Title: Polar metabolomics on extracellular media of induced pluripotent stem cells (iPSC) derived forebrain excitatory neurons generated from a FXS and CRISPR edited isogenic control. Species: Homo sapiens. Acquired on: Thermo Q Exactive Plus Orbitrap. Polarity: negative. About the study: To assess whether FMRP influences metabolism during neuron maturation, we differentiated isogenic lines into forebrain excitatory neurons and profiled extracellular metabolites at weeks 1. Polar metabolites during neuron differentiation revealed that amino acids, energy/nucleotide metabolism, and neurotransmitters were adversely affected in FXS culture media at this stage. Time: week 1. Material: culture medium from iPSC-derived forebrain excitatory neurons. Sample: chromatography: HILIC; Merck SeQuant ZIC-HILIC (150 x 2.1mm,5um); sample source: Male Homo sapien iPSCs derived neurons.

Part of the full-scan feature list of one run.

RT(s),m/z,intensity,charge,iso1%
527,108.041,1.2e5,-,-
527,106.068,6.2e4,-,-
527,146.965,6.1e4,-,-
527,253.029,5.9e4,1,19
527,303.069,4.4e4,-,-
527,235.067,4.2e4,-,-
527,105.031,3.7e4,-,-
527,182.056,3.3e4,-,-
527,102.018,3.2e4,-,-
527,374.050,2.9e4,-,-
527,232.063,1.5e5,1,17
529,166.009,4.6e4,-,-
530,144.014,1.0e5,-,-
530,245.075,7.7e4,1,8
530,356.099,6.8e4,-,-
530,139.006,3.4e4,-,-
532,154.068,7.2e4,-,-
532,199.985,5.0e4,-,-
532,184.007,4.8e4,-,-
532,115.029,3.9e4,-,-
532,119.043,3.8e4,-,-
532,201.089,3.7e4,-,-
532,187.097,3.0e4,-,-
534,147.029,6.7e4,-,-
534,192.051,5.4e4,-,-
534,231.981,4.1e4,-,-
534,131.081,3.3e4,-,-
534,200.173,2.9e4,-,-
536,132.029,1.1e5,-,-
536,77.968,3.9e4,-,-
537,91.049,3.2e4,-,-
540,84.019,5.7e4,-,-
540,140.046,5.2e4,-,-
540,137.046,4.8e4,-,-
540,104.024,4.3e4,-,-
540,76.003,3.3e4,-,-
540,115.050,3.3e4,-,-
542,117.020,9.3e4,-,-
542,75.993,3.4e4,-,-
543,203.057,4.9e4,-,-
543,115.029,4.1e4,-,-
543,282.009,3.6e4,-,-
543,78.958,3.2e4,-,-
545,187.062,1.9e5,-,-
545,74.992,1.6e5,-,-
545,135.030,9.2e4,-,-
545,199.073,7.8e4,-,-
545,155.035,7.3e4,-,-
545,216.036,6.9e4,-,-
545,205.073,6.0e4,-,-
545,118.004,5.8e4,-,-
545,170.046,5.4e4,-,-
545,177.041,5.4e4,-,-
545,201.089,5.0e4,-,-
545,94.040,4.5e4,-,-
545,79.029,4.4e4,-,-
545,250.012,4.4e4,-,-
545,126.019,4.3e4,-,-
545,149.054,3.9e4,-,-
545,182.056,3.8e4,-,-
545,123.030,3.7e4,-,-
545,218.104,3.6e4,-,-
545,102.018,3.5e4,-,-
545,207.088,3.4e4,-,-
545,139.006,3.1e4,-,-
545,192.077,3.0e4,-,-
545,125.023,3.0e4,-,-
546,196.062,9.9e4,-,-
546,200.057,7.5e4,-,-
546,211.073,7.4e4,-,-
546,148.062,5.8e4,-,-
546,143.035,5.6e4,-,-
546,162.030,5.6e4,-,-
546,147.030,5.5e4,-,-
546,176.082,5.2e4,-,-
546,185.046,5.0e4,-,-
546,180.077,4.3e4,-,-
546,234.035,4.3e4,-,-
546,172.070,4.0e4,-,-
546,219.088,4.0e4,-,-
546,181.051,3.4e4,-,-
546,108.032,2.9e4,-,-
548,162.078,8.4e4,-,-
548,90.932,5.0e4,-,-
548,135.019,4.2e4,-,-
548,164.065,4.0e4,-,-
548,187.098,3.6e4,-,-
548,174.954,3.4e4,-,-
548,262.908,3.3e4,-,-
548,137.054,3.3e4,-,-
548,227.105,3.2e4,-,-
548,134.054,3.2e4,-,-
548,146.046,3.2e4,-,-
548,195.067,3.1e4,-,-
548,119.043,2.9e4,-,-
548,232.084,5.3e4,-,-
549,194.905,6.8e4,-,-
549,190.017,6.0e4,-,-
549,210.019,5.6e4,-,-
549,228.932,4.9e4,-,-
549,173.957,4.4e4,-,-
549,123.901,3.6e4,-,-
549,316.065,3.6e4,-,-
549,188.954,3.4e4,-,-
549,132.983,3.0e4,-,-
549,234.872,2.9e4,-,-
550,246.930,3.5e4,-,-
550,78.966,3.1e4,-,-
550,220.083,3.0e4,-,-
552,237.871,3.1e4,-,-
552,129.018,3.0e4,-,-
553,117.018,1.9e5,-,-
553,154.946,1.7e5,-,-
553,116.927,1.3e5,-,-
553,180.957,6.5e4,-,-
553,148.961,5.3e4,-,-
553,122.966,4.5e4,-,-
553,194.042,4.4e4,-,-
553,196.935,3.7e4,-,-
553,232.924,3.1e4,-,-
554,296.038,3.7e4,-,-
555,162.959,1.1e5,-,-
555,140.965,4.8e4,-,-
555,190.062,4.2e4,-,-
555,76.990,3.2e4,-,-
556,134.046,2.1e5,-,-
556,133.040,1.5e5,-,-
556,119.060,9.4e4,-,-
556,161.082,9.3e4,-,-
556,156.942,9.3e4,-,-
556,158.035,7.9e4,-,-
556,243.100,7.6e4,-,-
556,89.013,7.6e4,-,-
556,159.030,7.4e4,-,-
556,172.051,6.0e4,-,-
556,147.030,5.7e4,-,-
556,142.040,5.7e4,-,-
556,222.915,5.3e4,-,-
556,212.057,5.2e4,-,-
556,267.100,5.2e4,-,-
556,217.073,4.7e4,-,-
556,158.054,4.5e4,-,-
556,187.073,3.9e4,-,-
556,197.083,3.8e4,-,-
556,215.057,3.7e4,-,-
556,218.104,3.5e4,-,-
556,144.019,3.5e4,-,-
556,227.105,3.5e4,-,-
556,238.870,3.4e4,-,-
556,218.068,3.3e4,-,-
556,122.071,3.2e4,-,-
556,112.050,3.2e4,-,-
556,172.070,3.1e4,-,-
556,108.032,3.0e4,-,-
558,153.030,4.4e4,-,-
558,100.003,3.4e4,-,-
559,240.871,4.1e4,-,-
561,72.992,1.7e5,-,-
561,112.984,3.5e4,-,-
562,128.932,2.1e5,-,-
562,147.030,5.4e4,-,-
562,174.041,3.1e4,-,-
562,392.132,1.6e5,1,21
562,278.013,1.4e5,-,-
564,150.066,1.6e5,-,-
564,370.087,8.5e4,1,16
564,406.903,4.9e4,1,16
564,168.975,3.7e4,-,-
565,120.011,5.1e4,-,-
566,321.094,4.2e4,-,-
568,94.003,8.2e4,-,-
568,192.947,4.5e4,-,-
569,112.039,1.6e5,-,-
569,117.020,9.1e4,-,-
569,134.071,6.7e4,-,-
569,247.031,5.9e4,-,-
569,104.024,5.7e4,-,-
569,98.035,5.0e4,-,-
569,455.042,4.4e4,-,-
569,256.031,4.0e4,-,-
569,200.173,3.6e4,-,-
569,192.077,3.5e4,-,-
569,141.066,3.4e4,-,-
571,140.071,3.6e4,-,-
571,170.081,3.6e4,-,-
571,86.031,3.3e4,-,-
571,241.012,3.0e4,-,-
572,128.932,2.4e5,-,-
572,73.028,1.8e5,-,-
572,193.062,9.0e4,-,-
572,193.006,5.9e4,-,-
572,84.019,3.1e4,-,-
574,118.050,1.9e5,-,-
574,103.039,6.2e4,-,-
575,99.008,1.6e5,-,-
575,307.151,1.3e5,-,-
575,404.123,3.7e4,1,29
577,388.082,1.9e5,-,-
577,132.037,1.3e5,-,-
577,117.055,3.5e4,-,-
577,127.003,2.9e4,-,-
577,411.036,4.5e4,-,-
578,131.090,2.4e5,-,-
578,619.068,2.3e5,-,-
578,136.051,1.7e5,-,-
578,450.994,8.1e4,1,17
578,819.117,6.9e4,-,-
578,425.035,6.2e4,-,-
578,191.019,5.5e4,-,-
578,638.040,4.6e4,-,-
578,211.046,4.5e4,-,-
578,842.112,4.5e4,-,-
578,139.006,4.4e4,-,-
578,136.039,3.7e4,-,-
578,152.071,3.5e4,-,-
578,413.075,3.1e4,-,-
578,411.024,6.0e4,1,22
580,604.093,2.5e5,1,54
580,73.028,2.2e5,-,-
580,297.009,1.7e5,-,-
580,176.027,1.1e5,-,-
580,83.013,6.6e4,-,-
580,637.041,4.6e4,-,-
580,234.991,3.0e4,-,-
580,429.034,1.6e5,-,-
581,841.111,1.3e5,-,-
581,292.961,1.1e5,1,12
581,835.094,1.1e5,-,-
581,193.010,7.3e4,-,-
581,296.013,5.1e4,-,-
581,194.034,3.8e4,-,-
582,95.013,1.9e5,-,-
582,193.121,1.1e5,-,-
582,193.021,1.1e5,-,-
582,119.034,6.9e4,-,-
582,212.949,6.0e4,-,-
582,139.006,5.2e4,-,-
582,104.006,4.7e4,-,-
582,391.050,4.5e4,-,-
582,115.014,3.1e4,-,-
584,129.018,1.3e5,-,-
584,192.947,8.5e4,-,-
584,182.996,8.1e4,-,-
584,145.013,7.1e4,-,-
584,389.083,5.3e4,1,6
584,620.072,4.8e4,-,-
584,163.039,4.3e4,-,-
584,151.075,3.6e4,-,-
584,219.031,3.1e4,-,-
585,115.002,1.6e5,-,-
585,111.008,5.6e4,-,-
587,111.019,2.4e5,-,-
587,150.066,2.4e5,1,9
587,154.995,8.9e4,-,-
587,182.046,5.7e4,-,-
587,118.004,5.6e4,-,-
587,148.062,5.6e4,-,-
587,223.073,5.3e4,-,-
587,176.046,5.0e4,-,-
587,212.057,4.8e4,-,-
587,180.077,4.2e4,-,-
587,117.045,3.5e4,-,-
588,134.071,8.2e4,-,-
588,280.068,7.7e4,1,7
588,241.084,6.5e4,-,-
588,154.983,5.6e4,-,-
588,185.046,5.4e4,-,-
588,170.046,5.3e4,-,-
588,203.057,4.8e4,-,-
588,149.054,4.0e4,-,-
588,215.093,3.6e4,-,-
588,431.029,3.3e4,-,-
588,140.071,2.9e4,-,-
588,408.970,4.2e4,1,14
590,374.987,7.0e4,-,-
590,381.085,4.3e4,1,9
590,406.903,4.0e4,-,-
590,349.039,3.5e4,1,11
591,215.017,9.4e4,-,-
591,172.070,5.6e4,-,-
591,79.029,4.2e4,-,-
591,100.003,3.5e4,-,-
591,370.087,4.9e4,1,14
593,165.018,1.1e5,-,-
593,117.020,1.1e5,-,-
593,217.073,5.5e4,-,-
593,230.068,5.0e4,-,-
593,227.105,4.6e4,-,-
593,123.030,4.0e4,-,-
593,218.068,4.0e4,-,-
593,219.088,4.0e4,-,-
593,168.975,3.9e4,-,-
593,125.023,3.8e4,-,-
593,76.003,3.8e4,-,-
593,94.040,3.7e4,-,-
593,106.980,3.5e4,-,-
593,144.019,3.4e4,-,-
593,112.050,3.4e4,-,-
593,258.100,3.3e4,-,-
593,217.084,3.3e4,-,-
593,160.070,3.1e4,-,-
593,231.088,3.0e4,-,-
593,117.055,2.9e4,-,-
594,278.013,1.4e5,1,4
596,193.045,4.6e4,-,-
596,186.067,2.9e4,-,-
597,112.984,4.1e4,-,-
598,141.066,3.3e4,-,-
598,164.065,3.1e4,-,-
600,76.003,3.6e4,-,-
601,104.024,6.3e4,-,-
601,148.062,5.9e4,-,-
601,156.066,3.8e4,-,-
601,77.968,3.8e4,-,-
601,211.097,3.6e4,-,-
601,210.019,3.2e4,-,-
601,197.057,3.1e4,-,-
601,199.133,2.9e4,-,-
603,176.043,1.3e5,-,-
603,187.073,3.0e4,-,-
604,188.939,3.0e4,-,-
606,160.081,3.4e4,-,-
606,170.082,2.9e4,-,-
607,169.097,1.9e5,1,10
607,134.071,7.2e4,-,-
607,220.084,3.7e4,-,-
609,235.121,1.5e5,1,17
609,335.158,1.5e5,1,12
610,93.045,5.5e4,-,-
610,213.186,3.5e4,-,-
610,329.134,3.0e4,-,-
611,307.151,1.7e5,1,11
611,155.065,1.5e5,-,-
611,187.108,4.7e4,-,-
611,220.101,4.0e4,-,-
613,263.125,9.7e4,-,-
613,110.071,4.7e4,-,-
613,252.101,4.6e4,-,-
613,146.046,4.3e4,-,-
613,75.993,3.5e4,-,-
614,180.077,2.9e4,-,-
615,282.112,1.1e5,-,-
616,251.097,1.4e5,-,-
616,239.040,4.0e4,-,-
616,283.104,3.1e4,-,-
617,216.036,4.4e4,-,-
617,218.104,4.1e4,-,-
617,158.054,3.5e4,-,-
617,91.039,3.5e4,-,-
617,219.088,3.3e4,-,-
619,172.051,5.0e4,-,-
619,115.029,4.7e4,-,-
619,117.045,4.4e4,-,-
619,144.019,3.9e4,-,-
619,118.004,3.8e4,-,-
619,106.980,3.7e4,-,-
619,122.071,3.6e4,-,-
619,149.054,3.5e4,-,-
619,207.088,3.0e4,-,-
619,108.032,2.9e4,-,-
619,425.081,8.7e4,1,16
620,233.087,1.2e5,-,-
620,154.946,1.2e5,-,-
620,90.026,3.3e4,-,-
622,74.992,2.0e5,-,-
622,111.019,2.0e5,-,-
622,132.983,4.5e4,-,-
622,167.107,3.2e4,-,-
623,162.959,1.5e5,-,-
623,238.949,4.2e4,-,-
624,264.101,1.1e5,-,-
624,76.990,4.2e4,-,-
626,196.935,6.0e4,-,-
626,122.966,5.9e4,-,-
626,265.093,4.0e4,-,-
626,164.890,3.8e4,-,-
626,172.976,3.8e4,-,-
626,441.137,4.2e4,1,16
627,219.562,1.6e5,2,21
627,90.932,5.2e4,-,-
627,151.039,3.4e4,-,-
629,440.133,2.1e5,-,-
629,140.977,3.3e4,-,-
630,111.019,2.3e5,-,-
630,134.046,2.0e5,-,-
632,165.040,4.1e4,-,-
633,199.969,1.1e5,-,-
633,228.932,7.2e4,-,-
633,140.965,6.8e4,-,-
635,262.908,5.7e4,-,-
636,134.046,2.1e5,-,-
636,180.957,1.1e5,-,-
636,254.926,4.0e4,1,8
636,280.906,2.9e4,-,-
638,111.019,2.2e5,-,-
638,222.915,6.7e4,-,-
638,239.105,6.4e4,-,-
638,246.930,5.9e4,-,-
638,188.954,5.7e4,-,-
638,172.070,3.8e4,-,-
